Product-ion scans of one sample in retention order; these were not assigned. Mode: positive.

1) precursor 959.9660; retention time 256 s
959.961 [100], 940.990 [26], 957.993 [23], 114.101 [21], 830.099 [20], 628.633 [19], 567.725 [19], 663.024 [19], 395.486 [17], 498.067 [17], 162.973 [16], 409.054 [16], 736.296 [16], 770.170 [13]

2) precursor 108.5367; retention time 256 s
98.511 [100], 97.515 [47]

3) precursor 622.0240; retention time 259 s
622.023 [100], 350.088 [46], 439.156 [44], 413.974 [37], 513.563 [37], 288.898 [36], 553.772 [36], 332.980 [33], 461.227 [32], 462.855 [31], 292.192 [31], 404.855 [30], 274.930 [29], 367.083 [28]

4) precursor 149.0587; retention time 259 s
149.060 [100], 132.002 [70], 146.059 [56], 116.972 [52]

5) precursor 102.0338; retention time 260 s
88.023 [100], 79.017 [52], 97.027 [50], 91.027 [23], 79.004 [17], 84.961 [17]

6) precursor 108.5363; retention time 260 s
97.031 [100], 87.004 [83], 80.077 [81], 90.945 [56]

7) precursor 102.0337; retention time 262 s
79.018 [100], 97.033 [56], 88.023 [47], 100.032 [47], 84.957 [44], 83.048 [35], 97.949 [21]

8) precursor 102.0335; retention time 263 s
88.023 [100], 79.019 [42], 97.027 [32], 100.032 [30], 92.044 [27], 84.961 [22], 89.021 [11], 82.896 [7]

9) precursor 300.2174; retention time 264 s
300.216 [100], 170.085 [49], 153.053 [47], 188.097 [34], 258.258 [29], 121.102 [23], 133.089 [23], 124.120 [22], 247.082 [21], 259.240 [19], 283.210 [19], 106.112 [19], 282.210 [18], 283.153 [17]

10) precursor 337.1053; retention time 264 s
337.105 [100], 251.026 [24], 155.989 [22], 223.101 [19], 335.187 [19], 109.105 [18], 299.172 [17], 296.945 [16], 220.859 [13], 300.043 [13], 300.980 [11], 234.805 [8], 201.189 [6]

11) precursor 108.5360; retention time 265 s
90.947 [100], 96.007 [59], 87.003 [55], 98.014 [27]

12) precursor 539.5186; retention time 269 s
498.500 [100], 395.484 [77], 507.502 [75], 509.997 [71], 499.022 [50], 397.121 [49], 507.997 [49], 493.711 [42], 363.914 [42], 483.998 [42], 478.259 [40], 396.982 [40], 508.485 [38], 500.484 [37]

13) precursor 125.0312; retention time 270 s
90.018 [100], 84.961 [80], 125.034 [77], 112.870 [40], 83.070 [19]

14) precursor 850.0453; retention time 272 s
807.996 [100], 809.005 [60], 850.046 [50], 695.865 [41], 745.419 [37], 245.936 [34], 687.260 [34], 540.174 [33], 596.099 [33], 621.332 [33], 636.914 [33], 810.015 [31], 319.932 [27], 619.604 [26]

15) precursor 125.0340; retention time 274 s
113.037 [100], 78.997 [74], 120.984 [59], 84.959 [47], 125.032 [24]

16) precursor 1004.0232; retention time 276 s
944.003 [100], 833.585 [26], 882.490 [26], 672.312 [23], 953.055 [21], 508.122 [20], 810.949 [20], 903.394 [20], 402.946 [19], 510.770 [19], 814.769 [18], 771.164 [18], 600.212 [17], 892.213 [17]

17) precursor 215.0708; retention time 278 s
215.071 [100], 137.025 [29], 172.956 [14], 105.034 [13], 135.090 [11], 179.109 [11], 173.037 [11], 193.004 [9], 97.064 [6]

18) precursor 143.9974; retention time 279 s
125.986 [100], 143.998 [44], 104.022 [43], 122.025 [34]

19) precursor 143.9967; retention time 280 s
125.987 [100], 141.046 [60], 91.027 [48], 124.020 [40], 83.942 [34], 84.965 [33], 92.901 [21], 97.867 [7]

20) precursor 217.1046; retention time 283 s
217.106 [100], 133.930 [55], 211.064 [47], 173.136 [47], 105.054 [37], 177.006 [36], 97.991 [34], 160.992 [34], 187.109 [33], 199.131 [26], 157.927 [25], 200.029 [24], 177.946 [14]

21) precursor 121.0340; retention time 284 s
97.042 [100], 97.029 [90], 88.024 [88], 102.036 [78], 84.926 [9]

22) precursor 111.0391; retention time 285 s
97.027 [100], 99.012 [77], 78.014 [70], 98.012 [53], 88.024 [50], 96.007 [50], 87.003 [49], 79.018 [44], 111.040 [41], 84.959 [39], 98.876 [17], 97.105 [11]

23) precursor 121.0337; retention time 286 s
88.024 [100], 79.016 [86], 91.912 [81], 97.028 [81], 102.038 [79], 104.008 [76], 99.942 [17]

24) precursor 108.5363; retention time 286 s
98.510 [100], 96.017 [29], 97.517 [28], 86.007 [27], 98.530 [26], 97.694 [21], 87.003 [11]

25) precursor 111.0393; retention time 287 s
93.044 [100], 99.011 [81], 96.009 [68]

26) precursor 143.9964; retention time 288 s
102.038 [100], 111.038 [94], 143.998 [90], 85.064 [80], 125.987 [70], 84.961 [65], 103.047 [49], 98.969 [45], 139.149 [39], 91.032 [32]

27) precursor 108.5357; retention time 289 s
98.512 [100], 97.027 [43], 90.947 [28], 90.158 [20], 87.003 [15], 90.678 [14], 90.729 [12]

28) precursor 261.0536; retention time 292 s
195.013 [100], 245.080 [50], 186.007 [41], 246.058 [40], 205.037 [33], 204.022 [31], 251.077 [31], 259.089 [26], 242.305 [25], 242.076 [21], 259.019 [21], 149.020 [16], 245.307 [12], 240.819 [12]

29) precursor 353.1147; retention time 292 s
186.014 [100], 223.047 [99], 251.074 [94], 269.032 [65], 273.025 [62], 313.188 [62], 195.013 [58], 225.041 [56], 226.957 [56], 214.035 [55], 204.016 [54], 186.058 [52], 331.002 [50], 331.216 [48]

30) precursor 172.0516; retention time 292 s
130.016 [100], 144.028 [69], 132.011 [63], 148.969 [55], 150.019 [55], 129.061 [53], 131.933 [50], 113.133 [49], 139.013 [44], 121.026 [17], 145.877 [14], 141.904 [12]

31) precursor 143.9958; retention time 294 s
125.090 [100], 122.029 [81], 122.969 [75], 125.985 [60], 84.957 [59]

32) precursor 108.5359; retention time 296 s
98.514 [100], 87.529 [63], 95.010 [58], 95.513 [56], 87.004 [55], 89.508 [50], 97.515 [38], 93.828 [30]

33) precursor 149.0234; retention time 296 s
149.025 [100], 121.032 [44], 116.028 [39], 114.024 [32], 90.901 [24], 105.032 [20], 130.009 [6]

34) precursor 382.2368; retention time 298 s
364.226 [100], 382.239 [75], 228.102 [41], 365.225 [39], 229.103 [33], 372.812 [25], 325.391 [23], 380.125 [22], 100.012 [20], 319.683 [20], 168.063 [19], 241.100 [18], 273.094 [18], 182.061 [16]

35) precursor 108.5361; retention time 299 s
87.003 [100], 99.013 [82], 94.011 [62], 96.005 [59]

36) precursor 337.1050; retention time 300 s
337.103 [100], 314.994 [34], 319.036 [34], 149.098 [33], 222.944 [33], 324.005 [32], 297.174 [31], 335.189 [30], 154.093 [29], 326.044 [28], 265.957 [27], 275.263 [26], 286.922 [26], 221.113 [24]

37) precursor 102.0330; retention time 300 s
97.033 [100], 88.026 [60], 79.019 [54], 100.028 [53], 84.959 [41]

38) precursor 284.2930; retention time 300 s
135.044 [100], 245.079 [19], 180.041 [18], 99.133 [16], 95.082 [13], 153.090 [13], 136.044 [12], 275.155 [12], 92.023 [11], 247.244 [11], 260.917 [11], 243.101 [11], 224.258 [10], 141.091 [9]

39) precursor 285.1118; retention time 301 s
135.045 [100], 285.112 [16], 136.047 [15], 127.155 [6], 199.007 [5], 245.079 [5], 268.964 [4]

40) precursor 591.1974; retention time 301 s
307.094 [100], 308.097 [31], 306.092 [10], 262.847 [9], 366.143 [9], 446.859 [9], 378.085 [9], 379.025 [8], 578.514 [8], 337.117 [8], 308.127 [8], 525.731 [8], 117.089 [7], 278.024 [7]

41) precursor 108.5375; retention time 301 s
98.511 [100], 87.003 [39], 82.997 [21]

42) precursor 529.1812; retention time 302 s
307.093 [100], 379.044 [54], 217.079 [51], 254.918 [45], 325.101 [44], 359.072 [44], 510.486 [44], 443.969 [42], 507.988 [41], 348.839 [39], 520.017 [38], 171.138 [38], 321.922 [37], 358.880 [37]

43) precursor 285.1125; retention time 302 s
135.045 [100], 136.048 [22], 285.114 [13], 273.137 [11], 263.098 [9], 224.940 [9], 151.112 [9], 251.123 [9], 99.119 [8], 245.081 [8], 125.059 [7], 195.125 [7], 134.919 [7], 243.055 [6]

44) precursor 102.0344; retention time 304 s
88.022 [100], 97.031 [22], 78.894 [22], 91.021 [19], 98.030 [19], 99.871 [17], 89.025 [16], 79.020 [7]

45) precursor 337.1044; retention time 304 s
337.107 [100], 256.154 [20], 329.265 [19], 301.929 [17], 314.997 [15], 192.140 [14], 174.975 [14], 167.087 [13], 281.192 [13], 318.287 [13], 290.906 [13], 335.248 [12], 299.079 [12], 175.041 [11]

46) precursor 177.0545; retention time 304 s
149.025 [100], 125.010 [49], 101.946 [47], 167.031 [45], 136.071 [43], 89.992 [38], 158.970 [35]

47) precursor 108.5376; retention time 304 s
98.511 [100], 97.513 [57], 98.525 [43], 89.510 [29], 87.002 [27], 103.831 [21], 98.254 [19], 101.755 [18], 104.008 [17], 100.191 [9]

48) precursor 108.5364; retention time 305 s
87.004 [100], 90.949 [79], 86.005 [76]

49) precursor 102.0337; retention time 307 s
88.027 [100], 97.025 [88], 100.036 [65], 79.018 [44], 99.953 [41], 79.031 [40], 84.968 [39]

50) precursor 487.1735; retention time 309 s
245.077 [100], 312.251 [33], 266.116 [32], 307.147 [30], 242.888 [26], 283.263 [26], 377.977 [23], 199.089 [22], 265.080 [21], 427.306 [21], 363.251 [20], 394.123 [19], 246.108 [18], 366.064 [17]

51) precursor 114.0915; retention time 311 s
114.091 [100], 113.941 [13], 114.132 [5]

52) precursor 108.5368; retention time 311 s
98.510 [100], 96.008 [42], 99.030 [41], 97.511 [34], 87.003 [31], 89.506 [29], 106.541 [29], 97.535 [28], 100.408 [10]

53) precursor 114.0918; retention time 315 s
114.092 [100], 96.075 [32]

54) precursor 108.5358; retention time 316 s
96.009 [100], 98.012 [66], 105.014 [66], 87.005 [55]

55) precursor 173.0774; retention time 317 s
132.006 [100], 161.065 [69], 150.002 [15], 173.080 [10]

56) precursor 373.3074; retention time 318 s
254.248 [100], 255.249 [63], 373.309 [38], 199.108 [29], 314.169 [27], 313.194 [25], 332.092 [25], 199.962 [25], 331.245 [24], 315.135 [24], 327.295 [24], 258.137 [20], 282.223 [19], 220.880 [18]

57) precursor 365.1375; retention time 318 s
365.140 [100], 226.936 [65], 193.073 [57], 193.015 [52], 288.115 [52], 115.112 [47], 344.915 [44], 340.924 [41], 268.078 [39], 231.136 [37], 279.033 [37], 202.879 [31], 251.121 [31], 215.080 [31]

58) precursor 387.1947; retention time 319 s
175.016 [100], 387.195 [82], 254.255 [60], 275.065 [52], 236.960 [44], 250.937 [41], 348.008 [41], 193.023 [37], 331.134 [36], 384.299 [36], 82.026 [35], 385.258 [31], 175.040 [30], 279.880 [30]

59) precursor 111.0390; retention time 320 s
87.002 [100], 77.998 [76], 99.013 [73], 109.036 [38], 79.016 [36], 88.022 [36], 102.030 [31], 108.015 [29], 97.028 [28], 96.009 [16], 91.002 [13], 97.994 [9]

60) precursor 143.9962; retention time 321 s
102.032 [100], 88.023 [99], 137.998 [96], 120.022 [83], 125.986 [77], 122.019 [70], 125.092 [68], 101.948 [60], 121.026 [52], 111.040 [49]

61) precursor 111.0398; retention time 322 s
99.013 [100], 88.023 [72], 105.014 [68], 87.004 [63], 109.036 [59], 97.011 [58], 97.028 [58], 108.021 [57], 77.996 [42], 98.056 [35], 105.932 [35]

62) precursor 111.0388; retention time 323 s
98.513 [100], 96.011 [70], 107.520 [52], 87.000 [50], 90.523 [47], 108.536 [42], 99.534 [36], 90.007 [17]

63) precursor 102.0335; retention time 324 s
88.022 [100], 84.961 [29], 88.862 [15]

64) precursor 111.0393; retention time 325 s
99.015 [100], 96.007 [50], 97.025 [40], 78.000 [32], 100.018 [7]

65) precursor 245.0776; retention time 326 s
245.081 [100], 196.898 [58], 227.086 [56], 162.003 [56], 86.106 [55], 226.215 [50], 228.112 [50], 222.013 [45], 199.016 [44], 226.181 [44], 211.113 [42], 187.006 [41], 185.102 [34], 205.023 [32]

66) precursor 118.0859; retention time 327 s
118.087 [100], 89.963 [11]

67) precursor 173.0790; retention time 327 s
173.077 [100], 149.939 [80], 114.094 [65], 81.072 [57], 131.931 [50], 132.002 [48], 150.031 [43], 150.012 [42]

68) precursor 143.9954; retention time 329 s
84.959 [100], 125.983 [40], 131.961 [39], 143.997 [25]

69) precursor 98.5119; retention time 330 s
98.512 [100], 90.523 [48], 88.024 [47], 89.508 [38], 87.002 [34], 96.512 [33]

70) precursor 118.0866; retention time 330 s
118.085 [100], 113.477 [10]

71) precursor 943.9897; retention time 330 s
943.988 [100], 574.681 [40], 859.957 [32], 799.322 [28], 349.081 [28], 540.977 [26], 747.901 [24], 323.944 [24], 396.867 [24], 506.792 [23], 622.874 [23], 288.817 [22], 499.919 [22], 744.757 [21]

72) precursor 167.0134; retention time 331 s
143.995 [100], 84.960 [93], 88.028 [62], 121.030 [62], 105.032 [51], 109.003 [41], 125.990 [41], 152.903 [39], 146.059 [34], 146.033 [28], 120.949 [24]

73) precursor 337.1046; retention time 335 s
337.104 [100], 291.031 [9], 131.069 [8], 280.070 [7], 285.042 [7], 319.167 [7], 269.049 [7], 291.000 [6], 259.999 [6], 331.216 [6], 333.085 [6], 294.995 [6], 318.337 [5], 252.056 [5]

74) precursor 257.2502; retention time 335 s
229.087 [100], 179.096 [58], 189.047 [58], 224.014 [48], 217.067 [42], 120.982 [41], 221.128 [39], 181.115 [37], 228.854 [35], 239.129 [33], 182.166 [19]

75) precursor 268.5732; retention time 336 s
229.084 [100], 266.071 [39], 257.067 [32], 230.087 [31], 151.035 [28], 267.032 [27], 251.070 [24], 152.074 [18], 104.078 [17], 260.034 [14], 267.069 [14], 258.309 [13], 152.040 [12], 105.032 [12]

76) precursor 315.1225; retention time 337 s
149.060 [100], 150.065 [13], 105.033 [12]

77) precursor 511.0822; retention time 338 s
511.082 [100], 105.033 [58], 301.013 [32], 433.037 [16], 319.024 [16], 229.084 [13], 106.038 [13], 315.997 [13], 321.024 [9], 299.018 [9], 434.040 [9], 314.990 [9], 320.026 [8], 496.049 [8]

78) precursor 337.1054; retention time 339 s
337.107 [100], 335.220 [7], 270.073 [6], 258.073 [5], 288.233 [5], 319.291 [4], 238.100 [3], 334.749 [3], 245.771 [3], 321.216 [3], 297.946 [3]

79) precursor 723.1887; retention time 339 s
513.121 [100], 303.054 [74], 285.041 [62], 267.033 [54], 514.127 [41], 274.015 [25], 495.110 [24], 496.112 [23], 304.057 [20], 287.049 [20], 515.131 [18], 481.126 [18], 286.043 [17], 517.095 [16]

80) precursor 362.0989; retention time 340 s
229.086 [100], 321.065 [36], 303.058 [33], 151.039 [28], 324.034 [27], 285.045 [23], 231.091 [21], 319.025 [19], 260.044 [17], 223.013 [16], 230.094 [16], 266.068 [16], 316.870 [16], 287.051 [15]

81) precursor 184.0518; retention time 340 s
131.019 [100], 152.027 [40], 140.023 [36], 172.030 [34], 94.994 [30], 173.045 [28], 161.035 [27], 113.010 [26], 182.050 [25], 170.030 [24], 105.030 [23], 161.980 [23], 151.017 [23], 143.024 [21]

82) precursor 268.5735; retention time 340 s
229.088 [100], 267.030 [45], 266.069 [44], 151.041 [41], 257.065 [28], 259.032 [28], 266.109 [26], 122.863 [26], 221.826 [24], 224.014 [23], 228.238 [23], 101.061 [22], 230.079 [21], 105.037 [21]

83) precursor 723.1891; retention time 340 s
513.120 [100], 267.032 [72], 285.039 [70], 481.128 [64], 303.059 [62], 321.066 [45], 322.073 [45], 514.128 [45], 533.325 [37], 495.109 [35], 409.058 [35], 496.106 [33], 252.006 [31], 286.047 [29]

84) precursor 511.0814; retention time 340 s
105.033 [100], 356.129 [72], 301.018 [68], 155.047 [46], 257.996 [45], 247.160 [43], 251.062 [43], 285.039 [41], 294.214 [41], 270.096 [40], 314.987 [40], 285.009 [39], 303.049 [39], 140.068 [38]

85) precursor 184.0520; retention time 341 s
105.034 [100], 159.966 [67], 161.039 [66], 131.019 [55], 173.046 [50], 122.014 [47], 152.027 [42], 94.995 [41], 170.043 [39], 140.023 [37], 164.003 [36], 176.147 [36], 162.058 [32], 175.041 [32]

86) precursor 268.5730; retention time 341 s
266.070 [100], 257.060 [52], 151.042 [48], 105.034 [47], 151.068 [43], 242.042 [42], 229.088 [39], 256.000 [39], 224.020 [35], 106.035 [34], 127.144 [34], 230.088 [32], 249.149 [26], 258.888 [26]

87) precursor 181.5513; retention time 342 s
151.008 [100], 141.964 [84], 124.054 [64], 150.029 [60], 156.143 [47], 159.965 [43], 140.968 [42], 141.093 [41], 97.967 [39], 122.040 [28], 130.903 [23], 91.123 [5]

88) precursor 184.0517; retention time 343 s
131.017 [100], 156.138 [79], 141.957 [60], 159.968 [51], 122.014 [48], 161.853 [45], 136.823 [41], 160.022 [41], 142.967 [40], 137.096 [40], 125.983 [39], 84.959 [38], 167.146 [38], 105.032 [37]

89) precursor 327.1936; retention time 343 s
327.190 [100], 303.056 [42], 256.005 [26], 304.904 [25], 213.018 [24], 267.265 [23], 315.951 [22], 229.076 [20], 321.017 [18], 231.109 [18], 285.281 [17], 199.097 [15], 321.055 [15], 286.302 [14]

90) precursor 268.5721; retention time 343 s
152.039 [100], 229.085 [83], 257.069 [81], 266.073 [78], 265.807 [76], 255.997 [65], 231.148 [64], 105.038 [58], 139.116 [58], 151.041 [57], 106.035 [56], 233.296 [53], 117.998 [50], 228.130 [48]

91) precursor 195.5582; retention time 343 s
182.050 [100], 104.003 [67], 122.014 [66], 131.017 [50], 170.042 [39], 161.038 [38], 113.010 [38], 113.939 [35], 177.019 [34], 184.057 [31], 105.032 [31], 181.024 [30], 140.030 [30], 177.037 [26]

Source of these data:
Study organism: Homo sapiens
Instrument: maXis
Preparation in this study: Products extracted in 50:50 ethanol/water, dried, resuspended with internal standards (fluconazole, amitriptyline); UPLC C18 column, maXis Q-TOF, positive ESI, data-dependent MS/MS, m/z 80-2000.
Method: UPLC-Q-TOF maXis positive mode
Material: personal beauty product
Project: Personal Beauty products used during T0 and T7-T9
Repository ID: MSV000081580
